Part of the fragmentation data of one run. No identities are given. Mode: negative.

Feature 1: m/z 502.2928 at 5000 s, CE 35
strong (>30%): 196.0776 214.1699 249.1370 271.1605 277.7519 338.3954 386.3851 434.3029 441.1405 456.2608 458.5181 466.2099
medium (5-30%): 429.2059 442.5338

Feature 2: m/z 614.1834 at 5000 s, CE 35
strong (>30%): 197.1703 216.2399 336.9189 369.2184 413.1599 485.3433 491.2766 501.5181 538.2128 560.5505 569.5375 586.3343 595.3294 596.3819

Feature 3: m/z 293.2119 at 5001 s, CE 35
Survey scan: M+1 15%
strong (>30%): 275.2340
medium (5-30%): 171.1329 183.0985 211.1314 235.2497
weak (<5%): 185.1140 231.2860 265.2834

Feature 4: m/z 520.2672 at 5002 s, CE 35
strong (>30%): 433.3319
medium (5-30%): 474.2374 482.1721 484.3616 501.5438 502.3515
weak (<5%): 374.2889 385.2100 446.3843 483.5215

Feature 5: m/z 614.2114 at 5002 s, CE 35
strong (>30%): 190.9790 224.1814 254.1014 293.0966 445.4180 478.9968 534.8552 546.2772 554.5017 568.3553 569.3195 570.6340 576.7280 596.3122

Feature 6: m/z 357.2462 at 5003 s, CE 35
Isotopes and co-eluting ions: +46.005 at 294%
strong (>30%): 339.2696
medium (5-30%): 257.0797 285.1576 323.3091 341.3891
weak (<5%): 201.1020 215.0295 243.2465 255.2789 271.3152 297.3190 299.2960 311.2892 313.2841

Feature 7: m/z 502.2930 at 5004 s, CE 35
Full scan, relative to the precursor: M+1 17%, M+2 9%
strong (>30%): 305.3318

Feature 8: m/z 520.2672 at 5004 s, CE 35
strong (>30%): 433.2886
medium (5-30%): 153.0027
weak (<5%): 474.0265 501.4805

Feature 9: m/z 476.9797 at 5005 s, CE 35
strong (>30%): 393.1038 413.1435
medium (5-30%): 279.2354 432.3158 433.0992 457.9944 459.0909
weak (<5%): 249.2355 293.2562 414.1930 461.4039

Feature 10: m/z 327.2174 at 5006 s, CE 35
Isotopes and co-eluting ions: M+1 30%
strong (>30%): 309.3420
medium (5-30%): 171.1086 201.1375 213.1222 265.2070 291.3377
weak (<5%): 199.0875 227.1806 267.1734 283.2811 285.2931

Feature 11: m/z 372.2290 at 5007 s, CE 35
strong (>30%): 167.0741 287.3402 354.2529
medium (5-30%): 136.0705 174.0381 258.1273 285.9264 326.0961 328.2412 329.2538 336.3359 338.4017 349.7082 355.4397

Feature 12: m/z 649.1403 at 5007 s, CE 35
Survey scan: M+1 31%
strong (>30%): 603.4636 606.2698
medium (5-30%): 319.0101 323.0357 345.4033 421.4556 433.1422 436.3589 442.3927 483.7103 518.1912 613.2405 632.7971 633.8922

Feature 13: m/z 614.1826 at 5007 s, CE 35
strong (>30%): 297.3084 391.0656 541.6824 567.4771 570.3594 578.2877
medium (5-30%): 211.1916 327.6864 360.9149 377.2314 479.3287 500.5276 553.4706 596.4815

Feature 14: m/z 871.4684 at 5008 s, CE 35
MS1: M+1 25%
strong (>30%): 397.1830 593.2682 611.3014 825.3857 853.6822
medium (5-30%): 574.5618 589.2655 615.3102 661.4537 691.7939 705.5139 771.5353 798.8683 841.7608

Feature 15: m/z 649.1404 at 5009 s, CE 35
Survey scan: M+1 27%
strong (>30%): 605.2797
medium (5-30%): 566.4974 585.0676 602.8476 631.0261
weak (<5%): 321.0818 336.4026 507.3376 583.5355 586.3220 613.2901 615.3818 625.9322 631.7255

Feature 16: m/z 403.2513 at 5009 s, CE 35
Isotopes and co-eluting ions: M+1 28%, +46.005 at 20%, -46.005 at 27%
strong (>30%): 153.0034 339.3184 357.1443
medium (5-30%): 323.2882 385.3765 388.2132
weak (<5%): 171.0081 291.3635 315.1486 369.3352 384.2870

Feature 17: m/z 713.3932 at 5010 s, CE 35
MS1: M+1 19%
strong (>30%): 667.3705
medium (5-30%): 279.2690 335.2405 420.4597 457.4220 530.1440 575.4694 649.3913 669.0679 676.4536 685.5211 695.4653
weak (<5%): 450.2344 576.1973

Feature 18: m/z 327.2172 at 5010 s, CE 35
strong (>30%): 309.2596
medium (5-30%): 171.1423 201.1747 213.1715 291.3411
weak (<5%): 199.1868 227.2700 243.2394 265.2479 310.2835

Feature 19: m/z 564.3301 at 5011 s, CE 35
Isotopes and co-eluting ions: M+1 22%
strong (>30%): 504.3940
medium (5-30%): 269.1681 270.1440
weak (<5%): 391.3262 432.2438

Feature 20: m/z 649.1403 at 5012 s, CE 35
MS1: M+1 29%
strong (>30%): 605.2830
medium (5-30%): 602.9847
weak (<5%): 441.3115 447.3265 459.3889 479.4382 611.2038 617.4449 633.0401

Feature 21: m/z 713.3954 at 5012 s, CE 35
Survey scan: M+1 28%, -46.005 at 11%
strong (>30%): 667.3281
medium (5-30%): 397.3033 457.2242 567.5107 602.2814 666.6213 669.4039 676.9358 695.3925
weak (<5%): 278.1127 388.2434 461.3096 571.3039 663.5817

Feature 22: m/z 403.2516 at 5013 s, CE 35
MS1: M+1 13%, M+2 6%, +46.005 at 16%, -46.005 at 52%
strong (>30%): 153.0202 339.2647 357.3669
medium (5-30%): 234.8576 323.3239 356.7208 385.3953
weak (<5%): 215.2424 267.0069 291.3287 359.1023 367.1369 386.0240 387.3658

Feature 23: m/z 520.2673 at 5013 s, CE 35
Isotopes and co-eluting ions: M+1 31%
strong (>30%): 434.4061
medium (5-30%): 152.8762 433.3248
weak (<5%): 375.2013 475.2224 502.4897 503.4683 504.9451

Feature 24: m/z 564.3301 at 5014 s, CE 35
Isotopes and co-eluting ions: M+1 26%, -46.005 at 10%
strong (>30%): 504.3999
medium (5-30%): 269.0484 270.0951
weak (<5%): 391.3812 432.1321

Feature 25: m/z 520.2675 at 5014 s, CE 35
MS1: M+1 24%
strong (>30%): 433.3288 434.2776
medium (5-30%): 152.9542 485.0606 503.4651
weak (<5%): 437.3617 475.0311 477.5100 502.5181

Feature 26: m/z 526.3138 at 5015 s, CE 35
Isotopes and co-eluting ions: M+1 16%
strong (>30%): 466.5018
medium (5-30%): 454.0527 509.4641
weak (<5%): 442.1003

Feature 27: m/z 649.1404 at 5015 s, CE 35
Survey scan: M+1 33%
strong (>30%): 606.2401 631.5275 632.5857
medium (5-30%): 291.9240 313.2534 471.5269 479.7147 522.5010 565.3854 586.3998 594.2347 604.5801 614.4659 618.6579

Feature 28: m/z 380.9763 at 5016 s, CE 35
strong (>30%): 118.9803 156.0850 229.9953 301.9487 321.3627 335.3250 336.3740 337.0732 339.1743 345.3036 362.3792 363.4069
medium (5-30%): 239.2541 301.2555

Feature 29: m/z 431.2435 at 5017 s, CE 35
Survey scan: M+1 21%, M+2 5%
strong (>30%): 144.9531
medium (5-30%): 163.0134 285.3201
weak (<5%): 267.3339 385.3463 387.4435 413.2655

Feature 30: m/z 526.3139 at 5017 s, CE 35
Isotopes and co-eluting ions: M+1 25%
strong (>30%): 466.3939

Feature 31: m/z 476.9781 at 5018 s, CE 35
strong (>30%): 392.9982 413.0844
medium (5-30%): 279.2903 433.1956 458.3308 459.2325
weak (<5%): 280.2446 396.3690 461.5379

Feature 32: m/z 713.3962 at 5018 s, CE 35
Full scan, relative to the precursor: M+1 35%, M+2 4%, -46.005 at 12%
strong (>30%): 668.1324
medium (5-30%): 339.1148 397.2645 398.3954 460.3855 525.7149 634.5546 655.2214 668.8080 670.8477 696.1701 696.8514 698.5943
weak (<5%): 697.9724

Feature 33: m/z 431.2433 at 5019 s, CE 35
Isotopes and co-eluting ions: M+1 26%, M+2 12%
strong (>30%): 144.9364
medium (5-30%): 285.2509 413.1357
weak (<5%): 163.0361 384.9807 387.3948

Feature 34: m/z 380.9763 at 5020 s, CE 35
strong (>30%): 118.8798 231.1096 313.1999 321.2234 362.3015 363.2344
medium (5-30%): 245.0092 293.2062 295.1906 335.1118 337.2604 339.3755 341.0990 351.2927

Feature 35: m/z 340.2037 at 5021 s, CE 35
strong (>30%): 134.9126 189.0392 322.3717
medium (5-30%): 136.0534 182.9945 184.2194 208.1209 257.0991 268.1322 312.7539 323.3954 324.2745
weak (<5%): 278.8965 286.2806

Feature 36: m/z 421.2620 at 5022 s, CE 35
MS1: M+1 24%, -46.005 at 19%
strong (>30%): 325.3546 339.3544 357.4103
medium (5-30%): 333.1824 341.2531 343.2996 374.7255 402.8807 403.4899 415.9361
weak (<5%): 361.3131 375.3674 376.7001 377.3617

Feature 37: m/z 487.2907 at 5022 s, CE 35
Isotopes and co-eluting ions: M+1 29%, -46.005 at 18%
strong (>30%): 277.2809 441.1188
weak (<5%): 307.2216 430.3518 443.4473 469.1849 470.2596

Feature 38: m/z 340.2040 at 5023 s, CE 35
strong (>30%): 189.1804 321.3127 322.2493
medium (5-30%): 135.0324 135.9820 183.1530 207.1241 208.1190 242.1968 297.1457 308.1609
weak (<5%): 173.1935 184.1273 201.9670

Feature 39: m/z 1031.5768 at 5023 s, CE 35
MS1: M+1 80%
strong (>30%): 722.4188 759.2538 970.8950 1015.0613
medium (5-30%): 819.0913 836.4214 849.6328 969.3976 985.9395 996.3875

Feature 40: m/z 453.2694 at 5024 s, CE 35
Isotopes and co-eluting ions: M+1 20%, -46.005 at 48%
strong (>30%): 407.3618
medium (5-30%): 255.2692 256.2223 435.1725

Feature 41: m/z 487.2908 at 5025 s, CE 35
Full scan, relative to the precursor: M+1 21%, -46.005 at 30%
strong (>30%): 277.3282 441.1043
weak (<5%): 455.2483 469.2694

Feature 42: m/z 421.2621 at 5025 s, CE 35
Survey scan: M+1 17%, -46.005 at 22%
strong (>30%): 325.3555 357.3839
medium (5-30%): 208.0609 339.2625 341.2176 374.9832 403.3463
weak (<5%): 198.8872 207.0000 281.3425 343.3293 377.2023 377.8395 389.4594

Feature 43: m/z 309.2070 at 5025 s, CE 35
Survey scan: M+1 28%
strong (>30%): 291.2347
medium (5-30%): 155.0815 171.1440 193.1781
weak (<5%): 137.0918 209.1703 263.1461 265.1994

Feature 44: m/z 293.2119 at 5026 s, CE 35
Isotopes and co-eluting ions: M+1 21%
strong (>30%): 196.1916 275.2468 276.3384
medium (5-30%): 112.9780 179.2269 195.1179 197.2133 205.2137 206.1924 224.0581 225.1614 249.2013 250.2235 266.3260

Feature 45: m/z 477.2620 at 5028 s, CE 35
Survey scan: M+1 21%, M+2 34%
strong (>30%): 392.9646 413.0693
medium (5-30%): 277.1666 279.2815 280.3106 430.7620 433.0962 441.1489 459.5097 460.2266
weak (<5%): 183.0127 435.4018 449.5416 457.0627

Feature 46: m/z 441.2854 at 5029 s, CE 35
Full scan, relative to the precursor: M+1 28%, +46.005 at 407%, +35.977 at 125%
strong (>30%): 395.1948 423.1845
medium (5-30%): 163.1425 345.0971 367.4137 381.3679 385.4362 397.0628 399.6862 413.2499 433.7265
weak (<5%): 284.2618 301.3365 378.3980

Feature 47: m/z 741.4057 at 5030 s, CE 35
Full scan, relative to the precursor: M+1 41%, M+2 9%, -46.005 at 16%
strong (>30%): 253.2024 279.9597 311.2225 325.3065 445.3301 476.9106 479.5005 501.2387 505.3661 628.6631 629.4969 681.2444 695.1375 705.2921

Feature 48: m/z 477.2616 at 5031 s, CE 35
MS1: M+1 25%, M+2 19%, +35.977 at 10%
strong (>30%): 277.3353 393.0349 413.1226
medium (5-30%): 433.1504 441.1024 459.2793 461.3582
weak (<5%): 415.2306 431.4119 435.1166 449.4685

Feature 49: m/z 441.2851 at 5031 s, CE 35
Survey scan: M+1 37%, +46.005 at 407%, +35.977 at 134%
strong (>30%): 395.0397 423.3134
medium (5-30%): 163.0478 179.2054 257.2449 258.8526 261.2861 327.3990 337.3887 367.4027 378.9741 396.6637 397.4221 424.2219

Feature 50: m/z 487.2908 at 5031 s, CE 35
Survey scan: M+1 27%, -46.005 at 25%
strong (>30%): 278.2974 441.5177 442.1799
medium (5-30%): 277.3328
weak (<5%): 371.3405 444.3943 453.2721 458.3417 469.6566

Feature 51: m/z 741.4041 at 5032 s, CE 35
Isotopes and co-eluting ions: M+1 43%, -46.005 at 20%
strong (>30%): 293.3224 415.4662 425.3206 505.4367 657.3762 667.8201 677.7770 694.9997 697.0855 705.3607
medium (5-30%): 429.1174 475.8625 544.6521 654.1817

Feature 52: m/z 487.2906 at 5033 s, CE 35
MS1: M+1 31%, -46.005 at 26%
strong (>30%): 441.1112 442.1190
medium (5-30%): 277.2264 278.3254
weak (<5%): 400.1577 469.3938

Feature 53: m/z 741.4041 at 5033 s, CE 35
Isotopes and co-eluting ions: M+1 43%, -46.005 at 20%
strong (>30%): 293.2907 427.3685 460.9868 630.4424 696.4708 706.4984
medium (5-30%): 387.4733 559.8220 673.5654 678.1053 683.0193 684.3884 695.6036 698.7523

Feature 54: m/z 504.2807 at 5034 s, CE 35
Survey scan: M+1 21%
strong (>30%): 332.3918 458.3059 460.0233 468.4715 486.4425
medium (5-30%): 163.0653 305.1354 334.2867 348.3120 401.8788 422.4775 431.4485 472.2895 487.5688

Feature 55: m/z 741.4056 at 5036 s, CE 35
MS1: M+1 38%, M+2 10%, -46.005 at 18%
strong (>30%): 228.8629 279.3234 293.2228 412.2097 506.2439 695.5140 696.2189 710.4775 724.2999
medium (5-30%): 461.2121 633.3477 655.6295 689.8381 699.1787

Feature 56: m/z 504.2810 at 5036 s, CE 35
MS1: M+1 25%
strong (>30%): 460.1477 468.2765 486.1286
medium (5-30%): 273.2075 281.1579 300.2079 415.1808 430.7878 431.9889 433.4344 443.1762 452.2767 457.9567 469.3282

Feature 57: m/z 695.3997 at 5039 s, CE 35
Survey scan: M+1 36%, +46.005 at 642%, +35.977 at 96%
strong (>30%): 441.3947 463.5550 631.1419 649.3603 677.3331
medium (5-30%): 227.0316 302.9670 358.9874 365.3702 445.3669 501.0074 607.1297 632.2596 659.5459

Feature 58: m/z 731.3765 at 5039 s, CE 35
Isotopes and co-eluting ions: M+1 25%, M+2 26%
strong (>30%): 249.3092 445.2835 695.3360 713.5782
medium (5-30%): 253.1867 283.2990 387.3646 435.4472 489.3032 562.5338 591.0498 669.7426 677.1187 687.4236

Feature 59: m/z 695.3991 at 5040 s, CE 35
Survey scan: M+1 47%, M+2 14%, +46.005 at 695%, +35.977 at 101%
strong (>30%): 631.0251 677.3329
medium (5-30%): 249.2471 353.6708 415.6698 441.1025 445.5240 463.3173 501.0828 514.6140 524.4161 632.3422 649.2111 659.4378

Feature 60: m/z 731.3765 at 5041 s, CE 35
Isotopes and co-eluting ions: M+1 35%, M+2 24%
strong (>30%): 209.2538 249.0839 677.3459 695.6281
medium (5-30%): 253.0367 295.1694 415.2220 435.7200 445.4058 451.5092 452.4470 484.5482 591.3245 713.4811

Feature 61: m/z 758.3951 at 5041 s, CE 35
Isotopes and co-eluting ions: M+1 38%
strong (>30%): 311.3077 466.3837 581.0211 641.5580 734.8928 735.8391 740.3851
medium (5-30%): 445.1935 448.3925 510.1166 620.1966 624.4951 699.6923 714.5439

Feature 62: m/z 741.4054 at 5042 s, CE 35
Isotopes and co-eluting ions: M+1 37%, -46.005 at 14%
strong (>30%): 507.4844
medium (5-30%): 414.3004 726.2599
weak (<5%): 244.9798 253.2608 255.2907 321.1970 401.3934 413.4059 594.5740 679.4898 685.1613 699.3322 724.3763

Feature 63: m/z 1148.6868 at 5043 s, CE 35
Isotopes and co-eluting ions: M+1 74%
strong (>30%): 460.9327 652.3595 736.0965 835.4883 1073.8584 1087.7671
medium (5-30%): 639.0459

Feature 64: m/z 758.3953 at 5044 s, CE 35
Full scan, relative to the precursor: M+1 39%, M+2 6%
strong (>30%): 463.0958 523.3946 674.0430 698.3712 712.2506 712.9515 715.4674 739.5470
medium (5-30%): 452.4033 477.5453 621.5994 671.5013 725.0558 740.4127

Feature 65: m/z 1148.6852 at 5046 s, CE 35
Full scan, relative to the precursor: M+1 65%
strong (>30%): 734.8616 840.7161 940.6277 965.0433 1065.0186 1130.5131

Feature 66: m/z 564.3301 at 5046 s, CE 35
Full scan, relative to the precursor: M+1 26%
strong (>30%): 504.3842
medium (5-30%): 269.1776 270.1602

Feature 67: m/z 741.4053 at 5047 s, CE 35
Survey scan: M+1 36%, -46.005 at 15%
strong (>30%): 507.4036
medium (5-30%): 431.2141 483.0052 725.6961
weak (<5%): 249.2396 311.2107 413.3875 486.8575 508.7305 586.3725 612.5250 640.3857 699.3243 711.3611

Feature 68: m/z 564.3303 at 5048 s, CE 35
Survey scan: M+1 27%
strong (>30%): 504.3629
weak (<5%): 269.0108 270.2108

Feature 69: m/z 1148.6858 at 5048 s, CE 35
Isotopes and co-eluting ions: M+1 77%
strong (>30%): 1128.8826 1131.9802
medium (5-30%): 598.1927 666.2594 805.4556 895.5637 995.8052 1087.8558 1131.2262

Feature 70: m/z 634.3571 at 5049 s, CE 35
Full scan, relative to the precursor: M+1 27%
strong (>30%): 452.4187 485.1016 612.5833 616.8586
medium (5-30%): 279.1783 284.0640 299.0122 308.0151 375.1909 461.3268 561.2255 580.5786 590.5500 616.1649

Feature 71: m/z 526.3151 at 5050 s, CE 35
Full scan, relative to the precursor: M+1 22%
strong (>30%): 452.3393 466.2998
medium (5-30%): 482.3065 509.3752
weak (<5%): 399.1296 442.0354

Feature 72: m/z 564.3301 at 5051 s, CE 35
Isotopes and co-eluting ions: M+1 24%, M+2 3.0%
strong (>30%): 505.3925
medium (5-30%): 504.5498
weak (<5%): 271.1401

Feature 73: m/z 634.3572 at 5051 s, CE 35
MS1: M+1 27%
strong (>30%): 452.3946 587.8528 616.2499 617.4266
medium (5-30%): 323.3675 365.0118 451.1012 488.6640 532.4939 550.2072 570.1148 571.3841 592.8784 598.5839

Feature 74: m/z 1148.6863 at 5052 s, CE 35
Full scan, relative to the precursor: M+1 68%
strong (>30%): 1088.7289 1131.2722
medium (5-30%): 1062.9329

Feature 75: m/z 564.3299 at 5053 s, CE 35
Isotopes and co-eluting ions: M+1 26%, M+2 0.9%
strong (>30%): 505.3728
medium (5-30%): 504.3923

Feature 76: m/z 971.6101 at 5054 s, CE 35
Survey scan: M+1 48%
strong (>30%): 452.3989
weak (<5%): 715.4894 780.2293 827.3983 838.9901

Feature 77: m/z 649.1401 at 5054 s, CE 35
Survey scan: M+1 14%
strong (>30%): 605.3611
medium (5-30%): 479.4849 564.7908 604.7542 612.2989 626.7415 631.0298 631.6304
weak (<5%): 311.3564 477.2317 501.2305 581.5172 589.4094 612.9788

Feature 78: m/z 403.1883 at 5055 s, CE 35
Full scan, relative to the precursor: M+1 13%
strong (>30%): 152.9796
medium (5-30%): 356.9922
weak (<5%): 170.9236 384.9280 387.7924

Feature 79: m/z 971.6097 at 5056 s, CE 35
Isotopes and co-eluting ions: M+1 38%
strong (>30%): 452.3801
weak (<5%): 641.4305

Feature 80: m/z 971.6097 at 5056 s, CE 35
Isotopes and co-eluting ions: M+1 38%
strong (>30%): 452.3328 453.3223
weak (<5%): 916.9077

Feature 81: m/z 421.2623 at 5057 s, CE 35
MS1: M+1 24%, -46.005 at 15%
strong (>30%): 325.3942 339.3326 357.4286 375.0518
medium (5-30%): 227.0742 281.1060 283.0515 355.0941 365.2392 377.1820 403.1879
weak (<5%): 157.0545 321.1854 345.2860

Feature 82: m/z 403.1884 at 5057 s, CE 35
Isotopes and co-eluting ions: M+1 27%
strong (>30%): 152.9952
weak (<5%): 151.0745 170.9608 385.4708 387.3195

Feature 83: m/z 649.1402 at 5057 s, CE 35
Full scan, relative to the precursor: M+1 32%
strong (>30%): 605.2739
medium (5-30%): 564.4094 630.6675
weak (<5%): 441.4334 451.4760 493.4501 533.6379 553.3305 565.6142 586.4989 603.0613 613.5620 617.5777 631.5662

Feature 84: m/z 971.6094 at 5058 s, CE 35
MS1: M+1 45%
strong (>30%): 452.2720 453.3397
weak (<5%): 813.6457 871.5471 887.0037

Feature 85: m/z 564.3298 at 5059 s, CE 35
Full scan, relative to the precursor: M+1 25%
strong (>30%): 506.3740
medium (5-30%): 504.5052 505.4167

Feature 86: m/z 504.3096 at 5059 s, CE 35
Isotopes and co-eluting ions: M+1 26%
strong (>30%): 279.3245
weak (<5%): 224.1778

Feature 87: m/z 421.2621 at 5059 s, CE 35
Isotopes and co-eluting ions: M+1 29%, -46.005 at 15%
strong (>30%): 339.3208 357.3910 375.3131
medium (5-30%): 325.3397 341.3329 343.4115 365.2222 374.6550 403.3958 415.3594
weak (<5%): 224.9947 281.2328 321.3033 377.6867

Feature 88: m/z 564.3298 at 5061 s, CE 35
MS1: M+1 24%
strong (>30%): 506.3788
medium (5-30%): 504.3317 505.4359

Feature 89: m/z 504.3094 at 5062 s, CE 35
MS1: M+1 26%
strong (>30%): 279.2378
weak (<5%): 224.1147

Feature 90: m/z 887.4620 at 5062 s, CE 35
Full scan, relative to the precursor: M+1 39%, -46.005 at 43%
strong (>30%): 308.9756 535.1489 557.2194 653.3652 803.8131 806.4085 813.8014 827.6525 869.2546
medium (5-30%): 537.7242 715.3374 807.6491 822.2900 826.6939

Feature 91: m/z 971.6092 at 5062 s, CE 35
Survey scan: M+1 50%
strong (>30%): 452.3059 453.3046 454.3136
weak (<5%): 621.9293 661.1929 702.6355 839.4444 869.4672

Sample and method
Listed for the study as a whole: Petroselinum crispum, blank sample
Instrument: LTQ-FT (Thermo Fisher Scientific)
Sample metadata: organism: Petroselinum crispum; tissue: shoot; cultivar: Paramount; treatment: cultivation shelf grown
Title: LC-MS analysis of parsley
Repository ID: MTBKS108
